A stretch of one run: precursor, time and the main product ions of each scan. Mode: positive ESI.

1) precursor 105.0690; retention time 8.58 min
105.0697 100
103.0518 4
95.0492 6

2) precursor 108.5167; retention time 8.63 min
106.0132 100
98.0131 51
97.0104 76
82.0625 71

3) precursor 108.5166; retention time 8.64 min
108.5160 92
106.0142 69
88.0022 100

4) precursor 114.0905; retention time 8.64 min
114.0913 100
110.0154 7
99.0085 11
97.0659 6
80.9945 8
74.9366 9

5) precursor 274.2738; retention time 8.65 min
274.2761 100
248.1076 11
241.1441 13
230.0986 9
173.1251 4
148.0772 12
108.0393 7
88.0745 8

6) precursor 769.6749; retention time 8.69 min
769.6744 100
449.2965 1
283.0790 1
267.0920 1
248.0137 1
247.0123 12
233.9962 1
232.9974 5
231.0104 4
230.0024 6
229.0010 27
217.0029 4
215.9866 3
214.9855 18
214.0066 5
213.0059 35
210.9914 11
200.9891 2
199.9929 3
198.9908 15
198.0113 5
197.0116 30
196.9753 8
195.9968 5
194.9962 23
182.9948 4
181.9824 2
180.9811 13
180.0018 3
179.0004 19
178.9640 1
169.0334 2
165.9849 2
164.9847 7
162.9724 1
151.0245 2

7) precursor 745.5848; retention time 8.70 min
745.5820 87
743.6496 19
742.6428 58
741.6305 33
679.4867 32
678.4891 67
677.4833 79
663.4710 55
661.4498 24
577.3548 17
509.2979 42
425.2033 33
325.0801 32
273.0099 20
268.9788 17
259.9926 17
258.9951 27
257.9964 19
256.9777 100
255.9965 18
254.9961 100
254.9642 22
252.9749 16
244.0014 21
242.9944 50
241.9804 28
240.9859 88
238.9991 18
238.9671 61
230.0021 16
229.0072 15
224.9860 67
214.9812 23
213.0097 17
210.9888 19
194.9974 15

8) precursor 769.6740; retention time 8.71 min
769.6740 100
449.2916 2
435.2794 1
281.1085 2
267.0904 2
247.0126 9
234.9892 2
232.9942 5
231.0170 3
230.9989 3
230.0020 6
229.0009 26
217.0005 5
215.9868 3
214.9865 20
214.0056 7
213.0066 33
211.9918 3
210.9903 9
200.9918 1
199.9912 3
198.9909 15
198.0122 6
197.9776 2
197.0108 28
196.9770 10
195.9969 3
194.9956 24
182.9945 2
181.9795 2
180.9804 13
180.0008 4
179.0008 16
169.0372 2
165.9859 2
164.9850 7

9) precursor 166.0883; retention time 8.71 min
166.0903 40
152.0871 4
151.0247 3
149.0763 4
148.1137 4
124.0844 23
122.0984 4
121.0838 11
120.0794 100
103.0600 4

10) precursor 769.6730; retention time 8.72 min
769.6735 100
281.1070 2
267.0919 2
249.0074 2
248.0104 3
247.0128 11
233.9993 2
232.9949 7
231.0123 5
230.0030 4
229.0011 35
216.9971 5
215.9871 4
215.0185 4
214.9862 21
214.0075 5
213.0066 43
210.9917 9
200.9897 2
199.9915 3
198.9910 23
198.0121 7
197.9728 2
197.0105 36
196.9758 10
195.9959 6
194.9955 27
182.9950 5
182.9755 2
180.9795 14
180.0013 4
179.0008 17
178.9627 2
165.9845 2
164.9852 10
151.0234 2

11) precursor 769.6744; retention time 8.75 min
769.6758 100
281.1075 2
248.0103 2
247.0125 12
233.9984 2
232.9953 5
230.9992 4
230.0017 8
229.0014 29
223.0259 1
216.9964 4
215.9863 4
214.9860 22
214.0069 5
213.0070 35
210.9917 9
200.9866 1
199.9879 3
198.9920 19
198.0114 7
197.9751 2
197.0113 31
196.9762 9
195.9949 4
194.9958 25
182.9950 5
181.9804 2
180.9796 12
179.9990 3
179.0012 17
176.9812 2
171.0149 2
169.0349 3
165.9837 2
164.9853 9
151.0221 1

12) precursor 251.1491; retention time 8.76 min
251.1517 100
238.1141 13
236.1066 9
234.1248 10
233.1127 12
223.1653 16
207.1317 11
205.1403 6
195.1110 8
179.1255 8
178.1307 39
178.0830 9
164.0766 5
147.0761 13
138.0644 9
134.0667 10
110.0700 55

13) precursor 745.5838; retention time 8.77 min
745.5842 48
743.6441 27
742.6531 41
741.6472 19
679.4773 17
678.4975 44
677.4762 47
665.4620 14
664.4721 14
663.4641 22
593.3873 21
509.2980 42
495.2833 15
425.1928 19
325.0790 14
274.9856 35
271.9939 14
270.9915 23
257.9979 14
257.0145 38
256.9831 60
255.9995 36
255.0012 100
254.9635 19
252.9812 22
242.9874 31
241.9846 35
240.9859 96
239.0048 31
238.9667 37
229.0011 23
224.9874 44
198.9909 15
197.0119 16
194.9938 14
182.9988 15

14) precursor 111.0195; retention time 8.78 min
109.0184 6
107.0142 10
106.0133 100
100.0100 8
98.0076 27
97.0098 45
90.0027 8
89.0027 9
88.0033 31
78.9997 9

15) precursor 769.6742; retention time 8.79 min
769.6736 100
449.2961 1
281.1055 2
267.0909 1
249.0091 2
248.0105 2
247.0118 8
232.9938 5
230.9991 3
230.0013 5
229.0013 27
223.0252 1
217.0024 2
216.9818 2
215.9894 2
214.9866 17
214.0060 5
213.0067 28
211.9921 2
210.9913 7
200.9904 1
199.9904 2
198.9906 15
198.0109 5
197.0113 28
196.9758 7
195.9970 4
194.9958 23
182.9954 5
180.9809 11
180.0014 2
179.0003 13
169.0350 1
164.9851 6
151.0210 1
135.0278 1

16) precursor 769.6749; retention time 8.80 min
769.6741 100
449.2906 2
435.2803 2
281.1066 2
267.0906 3
249.0025 1
247.0111 12
232.9961 5
231.0118 4
230.0011 6
229.0013 34
217.0017 3
215.9858 4
214.9862 22
214.0067 4
213.0059 35
211.9922 3
210.9903 14
200.9876 2
199.9895 4
198.9909 19
198.0126 5
197.9769 3
197.0116 37
196.9761 12
195.9956 5
194.9961 25
182.9968 3
180.9797 13
180.0009 3
179.0008 17
169.0352 2
165.9844 2
164.9848 8
162.9693 1
151.0235 2

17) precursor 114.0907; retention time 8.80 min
114.0919 100
108.0119 14
107.9402 6
99.0085 16
83.0602 5

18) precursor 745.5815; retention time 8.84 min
745.5831 36
742.6406 14
679.4808 10
678.4876 17
677.4890 17
663.4731 15
511.2905 10
509.2924 13
495.2828 9
494.2734 10
425.2036 10
327.0913 8
274.9913 14
270.9936 26
258.9972 17
257.0107 28
256.9824 29
255.9995 16
254.9972 62
242.9980 21
241.9863 31
240.9814 100
239.9671 9
239.0036 15
238.9689 22
230.0041 8
226.9879 9
225.9862 16
224.9902 32
222.9739 12
213.0046 11
199.9889 9
198.9891 14
197.0118 11
196.9705 8
194.9941 8

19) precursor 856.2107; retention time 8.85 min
856.2118 88
504.1098 12
448.1053 20
446.1210 20
445.1269 13
431.0891 21
429.0918 16
417.0319 12
374.1002 12
373.0952 56
372.1046 25
371.0999 100
360.0298 19
358.0599 12
357.0671 40
356.0603 16
355.0614 29
301.0574 22
300.0670 21
299.0600 37
297.0827 12
287.0083 35
286.0154 18
285.0071 29
283.0394 17
270.9802 13
240.0967 12
227.0430 19
226.0479 17
225.0489 21
225.0243 14
224.0643 20
223.0646 35
208.0345 18
167.0575 18
150.0428 14

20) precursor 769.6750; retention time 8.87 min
769.6740 100
435.2779 2
281.1054 2
267.0900 3
248.0174 2
247.0110 13
233.9989 2
232.9962 7
231.0016 6
230.0019 9
229.0019 41
216.9977 5
215.9857 4
214.9861 32
214.0078 9
213.0064 47
211.9900 3
210.9912 14
200.9845 2
199.9912 3
198.9910 26
198.0135 6
197.9753 3
197.0114 49
196.9760 15
195.9951 7
194.9961 29
182.9952 7
181.9801 2
180.9803 16
180.0026 4
179.0007 23
178.9648 2
169.0352 2
164.9853 12
151.0235 4

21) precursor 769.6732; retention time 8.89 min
769.6748 100
435.2769 2
267.0914 3
248.0167 2
247.0135 12
232.9971 9
231.0079 6
230.0018 6
229.0016 36
216.9992 5
215.9832 4
214.9861 27
214.0074 7
213.0059 51
211.9904 3
210.9909 15
200.9875 2
199.9903 4
198.9916 23
198.0112 8
197.9752 3
197.0117 45
196.9740 12
195.9968 6
194.9972 33
182.9945 6
181.9780 3
180.9813 16
180.0007 3
179.0000 26
178.9664 3
176.9855 2
165.9846 2
164.9850 11
162.9683 2
151.0224 3

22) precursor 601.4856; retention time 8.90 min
601.4860 100
599.4454 2
520.3647 2
301.1091 2
281.1063 7
267.0895 2
247.0122 7
233.9967 4
232.9963 5
231.0232 3
230.0016 7
229.0017 15
225.0206 2
217.0034 2
215.9868 2
214.9865 16
214.0058 4
213.1555 2
213.0061 27
210.9880 7
199.9908 3
198.9926 8
198.0054 2
197.0122 19
196.9764 9
195.9946 3
194.9963 11
182.9925 5
182.1077 2
180.9982 2
180.9778 4
179.0001 8
164.9876 6
162.9675 2
151.0238 2
118.9969 2

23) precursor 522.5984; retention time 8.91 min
522.5971 100
518.9933 1
508.3933 2
507.2553 2
491.8142 1
491.3039 2
468.2510 2
453.4279 2
423.2996 2
387.0185 3
380.3312 2
360.9051 1
344.9791 3
297.1205 2
283.1746 2
282.2791 2
270.3199 4
261.0813 2
257.1003 1
206.8954 1
198.1199 1
150.0451 1
95.0778 2

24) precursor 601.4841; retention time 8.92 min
601.4841 100
450.2494 2
283.0852 2
281.1065 6
267.0862 2
265.0742 2
247.0120 9
233.0008 2
231.0182 2
230.0009 6
229.0010 18
219.0036 2
216.9984 3
216.9753 4
214.9834 9
214.0087 4
213.0054 20
211.9935 2
210.9922 7
200.9876 2
199.9891 2
198.9911 12
198.0103 5
197.0106 23
196.9731 9
195.9975 5
194.9954 14
182.9934 4
181.9773 3
180.9804 9
179.0003 7
178.9780 2
169.0348 3
169.0129 2
164.9846 6
151.0244 5

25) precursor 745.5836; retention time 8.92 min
745.5839 49
742.6483 12
741.6466 12
679.4796 14
678.4909 47
677.4834 45
663.4658 15
661.4581 14
511.3084 13
509.2992 21
425.2011 12
423.1851 16
341.0826 11
325.0794 16
274.9881 15
272.9906 11
270.9949 45
258.9933 27
258.0133 13
257.0159 26
256.9781 56
256.0061 22
254.9995 59
254.9624 22
242.9998 29
241.9818 18
240.9834 100
239.0053 21
238.9639 23
228.9980 21
224.9858 40
214.9855 13
213.0088 12
197.0026 12
194.9920 15
180.9809 13

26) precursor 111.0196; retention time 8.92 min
111.0216 9
109.0163 14
107.0089 19
106.0162 26
98.0091 18
97.0082 100
88.0039 32

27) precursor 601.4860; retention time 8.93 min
601.4869 100
431.2626 2
343.8424 1
297.0864 2
283.0811 4
281.1084 6
267.0949 2
247.0131 7
232.9979 6
231.0028 6
229.9999 5
229.0016 22
218.0090 1
216.9980 3
216.9763 3
215.9831 2
214.9866 14
214.0038 4
213.0054 15
210.9942 5
200.9702 2
199.9899 3
198.9931 12
198.0067 1
197.0113 20
196.9734 4
194.9961 12
182.9926 4
180.9820 8
179.0000 9
178.9628 2
169.0348 2
164.9891 2
151.0205 1
137.0156 1
121.0070 2

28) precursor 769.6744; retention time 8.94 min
769.6741 100
283.0852 2
248.0129 2
247.0115 17
234.9924 2
232.9974 8
231.0019 6
230.0027 8
229.0011 44
223.0283 2
217.0030 5
216.9821 3
215.9854 7
214.9863 29
214.0071 7
213.0065 45
211.9907 2
210.9914 17
200.9914 2
199.9905 4
198.9905 23
198.0114 8
197.9787 3
197.0114 45
196.9758 12
195.9959 7
194.9959 28
182.9948 6
180.9807 16
180.0020 4
179.0006 23
178.9642 2
176.9842 2
169.0336 2
164.9850 16
151.0240 2

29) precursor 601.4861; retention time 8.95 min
601.4867 100
283.0890 3
281.1049 8
267.0864 5
251.0734 2
248.9855 2
247.0132 4
233.0359 2
232.9879 3
231.0201 2
230.9962 4
230.0018 7
229.0009 21
217.0038 3
215.9914 2
214.9865 12
213.9998 6
213.0067 20
211.9972 2
210.9920 11
200.9874 3
199.9901 3
198.9930 17
197.0101 7
196.9878 7
195.9972 3
194.9942 15
182.9941 2
182.9756 2
181.9806 2
180.9788 12
179.0029 12
169.0365 2
164.9865 3
151.0195 2
110.0768 2

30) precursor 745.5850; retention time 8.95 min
745.5815 30
742.6473 13
678.4772 13
677.4883 19
662.4459 7
661.4615 7
495.2859 9
341.0909 7
339.0954 10
276.9875 7
274.9906 34
273.0132 8
270.9959 19
258.9938 13
257.9901 8
257.0082 27
256.9778 47
255.9966 18
254.9996 59
254.9637 13
252.9822 9
247.0126 11
242.9912 17
241.9827 29
240.9838 100
239.0024 22
238.9697 21
226.9958 7
224.9877 42
213.0051 15
210.9881 8
198.9880 13
197.0096 7
195.9963 8
194.9971 8
179.0032 9

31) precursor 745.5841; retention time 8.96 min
745.5809 95
743.6504 38
742.6407 39
678.4910 37
677.4789 40
663.4583 30
662.4630 16
661.4460 15
593.3865 23
510.2935 17
509.2973 18
495.2810 17
423.1884 21
325.0765 20
276.9895 14
274.9912 27
273.0099 27
270.9924 25
258.9885 22
256.9810 53
256.0004 16
255.9655 14
255.0007 78
254.9688 28
252.9837 15
242.9974 61
241.9795 25
240.9832 100
240.0060 17
239.0047 47
238.9684 39
225.9885 14
224.9865 45
198.9878 14
197.0106 15
194.9968 21

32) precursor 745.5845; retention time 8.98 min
745.5790 63
743.6403 18
742.6454 35
741.6404 18
679.4785 14
678.4855 27
677.4850 53
663.4669 22
661.4471 16
593.3902 23
510.2969 12
509.2959 46
425.2047 10
424.1836 13
409.1712 10
327.0902 10
325.0765 29
274.9867 25
270.9927 17
268.9849 17
258.9957 32
257.9771 20
257.0164 22
256.9806 46
255.9937 21
254.9998 100
254.9628 31
242.9967 37
241.9832 36
240.9826 80
239.0021 41
238.9654 23
229.0034 17
224.9879 48
214.9834 12
197.0136 10

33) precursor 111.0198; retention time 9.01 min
109.0203 8
106.0131 56
101.8687 8
98.0093 24
97.0095 100
89.0036 8
88.0037 19
87.0012 8
78.9963 8

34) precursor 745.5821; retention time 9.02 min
745.5792 35
743.6447 11
742.6397 23
741.6453 9
679.4798 10
678.4832 16
677.4835 40
664.4735 12
593.4052 10
509.2978 21
495.2925 11
425.2057 14
325.0774 11
309.0851 10
274.9897 13
270.9952 19
259.9927 9
258.9931 20
257.0131 42
256.9803 30
255.9993 18
254.9984 88
254.9629 22
252.9839 16
242.9952 25
241.9794 19
240.9838 100
239.9684 8
239.0002 9
238.9699 19
228.9983 10
225.9877 13
224.9872 24
197.0113 15
194.9983 11
179.0034 10

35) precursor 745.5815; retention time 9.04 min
745.5858 36
742.6430 39
741.6307 10
678.4777 21
677.4838 57
664.4761 9
663.4662 18
661.4413 11
510.2977 9
509.2966 20
495.2850 11
425.2009 9
328.0970 10
325.0798 21
274.9961 18
271.9973 10
270.9958 27
258.9901 20
257.0127 22
256.9777 34
255.9960 15
255.9692 16
254.9984 60
254.9630 24
252.9799 10
242.9928 30
241.9811 25
240.9829 100
239.0033 23
238.9649 12
229.0010 16
225.9889 15
224.9877 48
214.9853 24
213.0088 12
197.0113 14

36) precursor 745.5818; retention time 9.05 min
745.5910 38
743.6399 14
742.6425 29
741.6390 12
678.4894 31
677.4894 33
661.4576 11
509.3031 26
495.2717 12
409.1700 9
327.0988 18
274.9868 10
270.9920 39
258.9899 15
257.9792 16
257.0133 33
256.9787 63
255.9985 22
254.9988 100
254.9627 16
252.9846 10
244.9964 11
242.9876 18
241.9820 19
240.9818 80
239.0000 27
238.9668 27
230.0015 11
229.0027 10
225.9862 11
224.9893 40
215.9856 12
214.9879 13
213.0083 18
197.0119 18
178.9987 10

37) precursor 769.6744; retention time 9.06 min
769.6741 100
449.2886 1
267.0893 2
249.0097 2
248.0135 1
247.0122 9
232.9966 6
232.0118 1
231.0008 3
229.9997 5
229.0014 27
217.0002 3
215.9873 2
214.9862 15
214.0066 6
213.0065 34
211.9878 3
210.9914 9
200.9906 2
199.9918 3
198.9905 19
198.0120 6
197.0117 26
196.9758 9
195.9974 2
194.9962 23
182.9955 5
181.9806 2
180.9808 10
180.0015 2
179.0004 15
176.9861 2
169.0352 2
164.9860 6
162.9679 1
151.0237 2

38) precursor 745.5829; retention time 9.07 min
745.5831 57
743.6817 8
742.6443 24
741.6473 13
680.4705 9
679.4741 16
678.4871 15
677.4857 47
663.4538 15
661.4538 11
509.3028 15
495.2866 17
341.1113 11
339.0878 10
325.0738 15
273.0119 14
270.9917 16
258.9913 31
257.0135 22
256.9804 47
255.9986 24
254.9981 57
254.9635 28
244.0013 8
242.9963 38
241.9818 24
240.9827 100
239.0052 28
238.9649 24
229.0004 21
225.9913 10
224.9896 37
213.0097 10
212.9858 8
197.0151 9
178.9996 8

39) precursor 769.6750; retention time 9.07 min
769.6744 100
435.2754 3
267.0899 2
248.0115 2
247.0123 11
232.9965 7
232.0116 1
231.0091 5
230.0007 5
229.0021 34
217.0021 4
215.9849 4
214.9867 20
214.0066 7
213.0065 37
211.9871 2
210.9908 12
200.9881 3
199.9872 3
198.9906 23
198.0124 6
197.9750 2
197.0116 31
196.9759 10
195.9966 5
194.9955 28
182.9957 4
181.9790 3
180.9801 14
180.0016 2
179.0000 18
176.9839 2
169.0368 2
165.9844 2
164.9847 9
151.0242 1

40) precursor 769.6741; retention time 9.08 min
769.6741 100
267.0886 2
248.9927 1
248.0117 1
247.0125 9
232.9973 5
232.0144 1
231.0014 4
230.0037 6
229.0019 30
223.0281 1
218.0028 1
217.0018 5
215.9852 2
214.9870 18
214.0068 6
213.0065 34
211.9922 1
210.9904 13
200.9907 2
199.9918 4
198.9913 18
198.0124 5
197.9771 2
197.0117 33
196.9765 8
195.9942 4
194.9958 24
182.9953 7
181.9797 2
180.9802 11
179.9994 3
179.0002 15
169.0345 2
164.9861 8
151.0247 1

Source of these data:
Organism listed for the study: Escherichia coli
Mass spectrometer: maXis 4G
Study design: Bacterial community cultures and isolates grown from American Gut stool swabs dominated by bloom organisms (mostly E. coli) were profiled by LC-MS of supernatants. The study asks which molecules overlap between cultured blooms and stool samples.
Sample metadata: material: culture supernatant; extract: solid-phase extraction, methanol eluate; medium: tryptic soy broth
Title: AMG Bloom Attack
Tags: bacteria, cultures, bloom
